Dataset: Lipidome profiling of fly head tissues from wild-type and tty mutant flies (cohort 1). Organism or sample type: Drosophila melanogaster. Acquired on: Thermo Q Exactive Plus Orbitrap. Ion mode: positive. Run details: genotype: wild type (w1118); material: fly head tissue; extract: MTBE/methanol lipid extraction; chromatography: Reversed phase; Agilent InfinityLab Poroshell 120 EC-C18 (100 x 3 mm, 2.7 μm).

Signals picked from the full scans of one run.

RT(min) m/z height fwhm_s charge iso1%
17.10 892.833 2.0e6 9 1 67
17.11 381.351 1.4e7 9 1 31
17.12 680.634 4.3e6 12 1 55
17.12 663.608 2.1e6 9 1 54
17.12 918.849 6.3e5 13 1 67
17.18 397.383 5.7e5 11 1 31
17.22 862.822 7.4e5 11 1 63
17.32 369.352 2.7e7 10 1 30
17.32 675.678 1.0e7 10 1 49
17.32 906.849 2.3e6 9 1 64
17.32 395.367 9.0e5 10 1 32
17.32 880.834 6.1e5 11 1 56
17.33 674.672 6.6e5 10 - -
17.40 932.865 6.8e5 11 1 70
17.54 383.367 7.0e6 6 1 30
17.54 361.222 3.5e6 272 - -
17.54 682.650 2.6e6 6 1 52
17.54 378.249 1.5e6 272 - -
17.54 687.605 6.5e5 7 1 49
17.54 665.624 6.5e5 6 1 47
17.62 362.226 7.0e5 272 - -
17.63 890.854 1.0e6 11 1 60
17.64 696.666 3.3e6 10 1 53
17.66 397.383 8.5e6 10 1 32
17.69 701.621 6.2e5 11 1 54
17.70 391.284 8.1e5 297 - -
17.74 934.880 9.3e5 11 1 72
17.74 371.316 7.4e5 272 - -
17.79 960.896 6.1e5 13 - -
17.92 338.342 6.8e5 272 1 25
18.14 1196.129 7.4e5 11 - -
18.19 1195.126 8.5e5 11 - -
20.17 419.316 6.7e5 272 1 30
21.26 383.204 1.3e6 288 - -
22.31 344.985 9.7e5 11 1 9
22.45 420.971 8.9e5 19 1 11
22.54 338.968 2.4e6 38 - -
22.58 496.957 8.5e5 31 1 13
22.65 572.944 6.2e5 37 - -
